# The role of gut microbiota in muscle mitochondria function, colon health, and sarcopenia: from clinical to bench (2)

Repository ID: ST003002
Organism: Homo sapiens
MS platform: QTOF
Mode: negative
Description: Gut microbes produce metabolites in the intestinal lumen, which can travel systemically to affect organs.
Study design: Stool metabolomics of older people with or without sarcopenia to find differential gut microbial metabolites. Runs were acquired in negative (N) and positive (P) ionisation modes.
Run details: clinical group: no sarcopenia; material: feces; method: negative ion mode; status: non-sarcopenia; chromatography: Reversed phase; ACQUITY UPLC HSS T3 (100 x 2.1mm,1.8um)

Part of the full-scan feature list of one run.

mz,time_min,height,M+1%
401.264,7.66,5.6e2,-
429.311,7.67,5.8e2,-
243.791,7.67,5.0e2,-
528.315,7.68,8.5e2,-
501.298,7.68,6.3e2,-
472.274,7.68,2.8e2,-
525.341,7.69,6.1e2,-
145.865,7.69,3.3e2,-
169.159,7.71,7.1e2,-
337.107,7.71,5.9e2,-
650.864,7.71,2.9e2,-
770.861,7.71,3.4e2,-
59.015,7.72,1.2e3,-
282.251,7.72,3.9e2,-
270.974,7.72,3.6e2,-
349.214,7.73,8.3e2,-
376.233,7.74,1.2e3,-
500.335,7.74,5.3e2,-
119.947,7.74,4.3e2,-
293.174,7.74,4.0e2,-
499.330,7.75,7.3e2,-
472.311,7.75,4.8e2,-
194.956,7.75,3.7e2,-
132.899,7.75,3.4e2,-
260.945,7.75,2.9e2,-
263.165,7.76,1.2e3,-
299.141,7.76,3.5e2,-
169.123,7.77,3.8e2,-
209.903,7.77,3.3e2,-
145.865,7.77,2.8e2,-
493.356,7.78,1.2e3,-
423.229,7.78,6.0e2,-
195.933,7.78,5.9e2,-
101.002,7.78,4.4e2,-
509.255,7.78,4.0e2,-
193.816,7.78,3.2e2,-
447.310,7.80,4.0e2,-
191.858,7.80,3.8e2,-
218.876,7.81,9.0e2,-
311.222,7.81,5.9e2,-
241.216,7.81,5.0e2,-
194.927,7.83,4.9e2,-
525.299,7.83,3.1e2,-
201.113,7.84,7.0e2,-
398.215,7.84,4.5e2,-
171.104,7.85,3.8e2,-
222.829,7.85,3.0e2,-
182.930,7.86,2.7e2,-
425.245,7.86,7.8e2,-
189.861,7.86,4.1e2,-
451.215,7.87,6.0e2,-
452.264,7.87,4.8e2,-
417.263,7.88,9.6e2,-
178.834,7.88,3.7e2,-
411.333,7.88,3.4e2,-
132.900,7.88,2.7e2,-
497.293,7.90,6.7e2,41
98.957,7.90,3.8e2,-
499.915,7.90,3.7e2,-
650.865,7.90,3.2e2,-
331.191,7.91,4.7e2,-
351.230,7.91,4.6e2,-
420.252,7.91,4.5e2,-
211.946,7.92,9.3e2,-
160.935,7.92,3.5e2,-
247.892,7.93,3.3e2,-
210.949,7.94,9.2e2,-
194.956,7.94,2.7e2,-
408.250,7.95,1.1e3,-
134.870,7.95,5.5e2,-
173.012,7.95,2.8e2,-
473.217,7.96,5.3e2,-
277.769,7.96,3.2e2,-
191.858,7.96,3.1e2,-
172.884,7.97,5.4e2,-
529.867,7.97,3.9e2,-
199.902,7.98,5.7e2,-
159.939,7.98,2.9e2,-
240.924,7.98,2.8e2,-
496.218,7.98,2.7e2,-
538.189,7.99,7.4e2,-
241.216,7.99,6.8e2,-
955.968,7.99,5.2e2,-
143.991,8.00,3.6e2,-
770.861,8.00,2.9e2,-
740.368,8.01,8.2e2,-
201.025,8.01,6.9e2,-
737.394,8.01,6.3e2,-
713.349,8.01,7.8e2,-
677.373,8.01,5.1e2,-
279.766,8.01,3.2e2,-
463.305,8.02,4.9e2,-
197.906,8.04,1.2e3,-
255.196,8.04,2.6e2,-
247.892,8.04,2.6e2,-
204.971,8.05,2.9e2,-
358.132,8.05,1.1e3,-
331.113,8.06,7.9e2,-
299.141,8.06,7.8e2,-
409.129,8.06,4.7e2,-
326.160,8.06,4.6e2,-
201.905,8.07,3.0e2,-
183.175,8.08,5.2e2,-
216.854,8.08,3.3e2,-
533.383,8.09,4.7e2,-
497.292,8.09,4.0e2,-
495.367,8.10,8.7e2,41
407.327,8.10,9.0e2,-
473.323,8.10,3.5e2,-
471.323,8.11,8.3e2,-
473.287,8.11,6.0e2,-
449.242,8.11,5.9e2,-
554.121,8.11,4.6e2,-
634.887,8.11,3.2e2,-
552.125,8.12,5.7e2,-
197.963,8.12,3.6e2,-
650.866,8.12,3.1e2,-
476.275,8.13,1.2e3,-
405.240,8.15,1.3e3,-
432.259,8.15,1.2e3,-
496.219,8.15,6.7e2,-
899.510,8.15,6.1e2,-
602.199,8.15,3.8e2,-
196.038,8.15,3.5e2,-
499.308,8.15,3.4e2,-
429.284,8.15,9.4e2,-
536.229,8.15,6.2e2,-
501.258,8.15,3.7e2,-
518.321,8.15,3.0e2,-
241.181,8.16,7.7e2,-
455.326,8.16,6.2e2,-
520.264,8.16,5.0e2,-
558.209,8.16,3.6e2,-
437.348,8.17,9.4e2,-
467.245,8.17,6.8e2,-
60.988,8.17,2.6e2,-
500.344,8.18,5.1e2,-
159.939,8.18,3.6e2,-
770.861,8.18,2.8e2,-
119.947,8.19,3.7e2,-
198.906,8.19,3.0e2,-
247.891,8.19,2.9e2,-
176.837,8.19,2.8e2,-
199.902,8.20,4.3e2,-
351.229,8.21,7.8e2,-
514.336,8.21,3.7e2,-
257.211,8.21,3.2e2,-
378.248,8.22,6.7e2,-
243.790,8.22,3.6e2,-
259.816,8.22,3.0e2,-
511.307,8.23,3.1e2,-
270.974,8.23,2.9e2,-
313.238,8.24,9.7e2,-
160.935,8.24,3.3e2,-
509.293,8.25,3.6e2,-
199.170,8.25,3.5e2,-
500.913,8.25,2.8e2,-
473.287,8.25,6.7e2,-
197.963,8.25,3.8e2,-
487.273,8.25,3.7e2,-
471.325,8.25,3.5e2,-
101.925,8.25,3.4e2,-
136.867,8.26,6.5e2,-
531.201,8.26,4.1e2,-
511.233,8.26,3.9e2,-
555.222,8.26,3.0e2,-
554.122,8.27,1.2e3,-
552.125,8.27,1.1e3,32
516.149,8.27,5.4e2,-
504.367,8.27,4.1e2,-
884.518,8.27,3.7e2,-
539.244,8.27,3.2e2,-
170.888,8.28,7.9e2,-
216.854,8.28,4.1e2,-
505.276,8.28,3.3e2,-
518.146,8.28,2.8e2,-
573.194,8.29,9.8e2,-
821.530,8.29,5.5e2,47
983.990,8.29,4.0e2,-
145.865,8.29,3.2e2,-
537.323,8.29,2.8e2,-
216.880,8.30,1.0e3,-
575.191,8.30,5.4e2,52
516.306,8.30,3.3e2,-
143.869,8.30,3.2e2,-
826.557,8.30,1.1e3,45
422.267,8.30,9.6e2,-
890.539,8.30,3.3e2,-
534.192,8.32,7.1e2,-
850.608,8.32,6.1e2,79
400.233,8.33,4.0e2,-
871.609,8.34,1.2e3,77
132.900,8.34,1.0e3,-
490.196,8.34,9.9e2,-
473.287,8.34,5.0e2,-
534.267,8.35,1.1e3,54
896.663,8.35,8.1e2,46
534.303,8.35,7.9e2,46
895.658,8.35,7.4e2,-
779.543,8.35,4.3e2,-
284.931,8.35,3.0e2,-
171.139,8.35,4.5e2,-
495.300,8.35,3.7e2,-
498.325,8.36,6.8e2,-
497.292,8.36,3.9e2,-
910.613,8.36,3.2e2,-
955.666,8.37,1.0e3,75
494.294,8.37,5.0e2,-
117.019,8.37,3.3e2,-
518.338,8.38,4.2e2,-
554.300,8.39,8.4e2,43
636.258,8.39,6.1e2,-
201.802,8.39,4.6e2,-
504.308,8.39,3.9e2,-
471.323,8.40,4.7e2,-
495.367,8.40,6.5e2,-
183.175,8.40,3.8e2,-
281.248,8.41,8.1e2,-
229.181,8.41,6.4e2,-
482.293,8.41,4.9e2,-
449.243,8.42,2.3e2,-
216.880,8.43,6.7e2,-
210.950,8.43,4.0e2,-
211.000,8.43,3.7e2,-
540.333,8.43,2.8e2,-
222.952,8.44,8.2e2,-
192.958,8.44,4.4e2,-
119.947,8.44,2.7e2,-
241.793,8.45,6.1e2,-
243.790,8.45,3.3e2,-
383.326,8.45,6.5e2,-
447.310,8.46,5.0e2,-
522.191,8.47,1.3e3,33
409.253,8.47,5.2e2,-
435.277,8.47,3.5e2,-
507.244,8.48,7.6e2,-
255.232,8.48,3.9e2,-
454.233,8.48,3.1e2,-
449.326,8.49,8.5e2,-
293.178,8.49,4.3e2,-
60.988,8.49,3.0e2,-
295.227,8.50,5.5e2,-
101.002,8.50,4.8e2,-
101.925,8.50,2.7e2,-
500.913,8.50,2.6e2,-
164.836,8.51,5.3e2,-
523.235,8.51,3.1e2,-
515.303,8.52,1.2e3,31
201.025,8.52,6.2e2,-
269.211,8.52,6.1e2,-
255.821,8.52,5.3e2,-
257.819,8.52,5.3e2,-
270.974,8.52,3.2e2,-
102.924,8.52,2.5e2,-
210.949,8.53,4.7e2,-
513.325,8.53,4.3e2,-
141.017,8.54,1.0e3,-
211.947,8.55,4.5e2,-
335.221,8.55,3.8e2,-
172.884,8.55,3.6e2,-
398.217,8.55,8.0e2,-
504.367,8.55,4.1e2,-
216.854,8.55,3.4e2,-
373.200,8.56,5.8e2,-
377.232,8.57,4.9e2,-
199.902,8.57,4.1e2,-
552.201,8.57,3.7e2,-
537.255,8.57,3.1e2,-
197.906,8.58,1.0e3,-
195.933,8.58,4.0e2,-
284.931,8.59,3.5e2,-
201.905,8.59,3.3e2,-
400.306,8.59,7.8e2,-
219.845,8.60,4.3e2,-
225.926,8.61,8.9e2,-
560.206,8.61,3.7e2,-
170.887,8.62,5.4e2,-
218.876,8.63,5.1e2,-
415.279,8.63,3.8e2,-
445.330,8.63,2.8e2,-
271.227,8.64,4.1e2,-
479.246,8.64,6.6e2,-
487.318,8.65,5.0e2,-
565.334,8.65,4.6e2,-
534.279,8.67,5.5e2,-
515.273,8.67,5.0e2,-
927.542,8.68,9.9e2,49
550.208,8.68,3.4e2,-
510.236,8.69,6.1e2,-
550.244,8.69,5.4e2,-
60.988,8.70,3.6e2,-
284.931,8.71,4.1e2,-
540.336,8.72,4.8e2,-
160.936,8.74,4.0e2,-
419.275,8.74,4.2e2,-
219.845,8.74,2.7e2,-
356.280,8.75,8.3e2,-
612.258,8.76,9.2e2,-
102.924,8.76,2.5e2,-
530.300,8.77,1.3e3,28
480.307,8.77,9.1e2,-
548.206,8.77,5.6e2,-
533.259,8.77,4.2e2,-
204.970,8.78,3.2e2,-
983.989,8.78,3.1e2,-
212.911,8.78,3.0e2,-
613.261,8.79,3.8e2,-
481.261,8.79,6.6e2,43
478.292,8.80,1.0e3,-
138.019,8.80,2.7e2,-
119.948,8.82,3.8e2,-
467.245,8.84,1.3e3,31
197.190,8.84,4.2e2,-
199.902,8.84,3.6e2,-
537.323,8.84,1.2e3,36
226.977,8.85,4.1e2,-
195.933,8.85,3.5e2,-
201.905,8.86,5.7e2,-
218.876,8.86,4.3e2,-
241.793,8.86,3.9e2,-
136.866,8.86,3.5e2,-
192.958,8.87,4.1e2,-
331.203,8.89,1.1e3,-
377.230,8.89,5.8e2,-
380.204,8.89,3.8e2,-
321.242,8.89,8.1e2,-
333.202,8.89,4.1e2,-
101.925,8.89,3.0e2,-
462.321,8.90,8.7e2,-
983.989,8.91,3.5e2,-
170.887,8.93,3.6e2,-
199.902,8.93,3.3e2,-
225.926,8.94,7.3e2,-
143.990,8.94,3.1e2,-
258.215,8.94,2.3e2,-
429.284,8.95,1.1e3,-
405.239,8.95,6.7e2,-
578.217,8.98,6.2e2,-
281.247,8.98,4.7e2,-
212.911,8.99,3.7e2,-
465.302,8.99,3.1e2,-
255.196,9.01,4.8e2,-
243.196,9.01,4.7e2,-
494.241,9.01,3.7e2,-
375.217,9.01,3.2e2,-
556.345,9.01,2.9e2,-
485.302,9.02,5.3e2,-
521.259,9.03,1.3e3,23
509.347,9.03,7.0e2,-
512.321,9.04,7.0e2,37
957.628,9.04,4.9e2,-
233.154,9.04,4.1e2,-
500.913,9.05,2.4e2,-
556.315,9.07,1.1e3,29
506.323,9.07,7.8e2,-
638.274,9.08,1.1e3,38
211.000,9.08,4.1e2,-
612.893,9.09,2.7e2,-
429.295,9.09,4.7e2,-
281.248,9.09,3.7e2,-
346.246,9.10,5.6e2,-
143.991,9.10,3.5e2,-
465.303,9.10,2.8e2,-
212.911,9.14,3.5e2,-
241.793,9.14,2.3e2,-
225.926,9.16,6.6e2,-
204.970,9.17,3.6e2,-
281.248,9.17,2.5e2,-
291.195,9.18,6.4e2,-
983.990,9.18,3.0e2,-
119.947,9.18,3.5e2,-
59.015,9.20,8.3e2,-
194.989,9.23,3.3e2,-
566.216,9.24,3.2e2,-
382.219,9.25,9.5e2,-
355.201,9.25,4.9e2,-
103.977,9.26,8.7e2,-
323.258,9.26,7.9e2,-
101.925,9.26,3.4e2,-
201.802,9.26,3.2e2,-
185.118,9.27,6.3e2,-
786.839,9.27,2.5e2,-
460.266,9.28,7.0e2,-
435.310,9.28,6.6e2,-
197.962,9.28,5.7e2,-
457.292,9.28,5.0e2,-
328.249,9.30,4.0e2,-
562.222,9.32,5.1e2,-
406.263,9.33,3.4e2,-
626.274,9.34,5.3e2,-
568.360,9.35,8.6e2,-
223.170,9.35,8.5e2,-
544.315,9.35,5.0e2,-
293.211,9.35,3.6e2,-
143.991,9.35,2.5e2,-
269.211,9.36,9.4e2,-
571.334,9.36,8.9e2,-
194.989,9.36,3.6e2,-
216.880,9.38,3.4e2,-
201.025,9.39,4.3e2,-
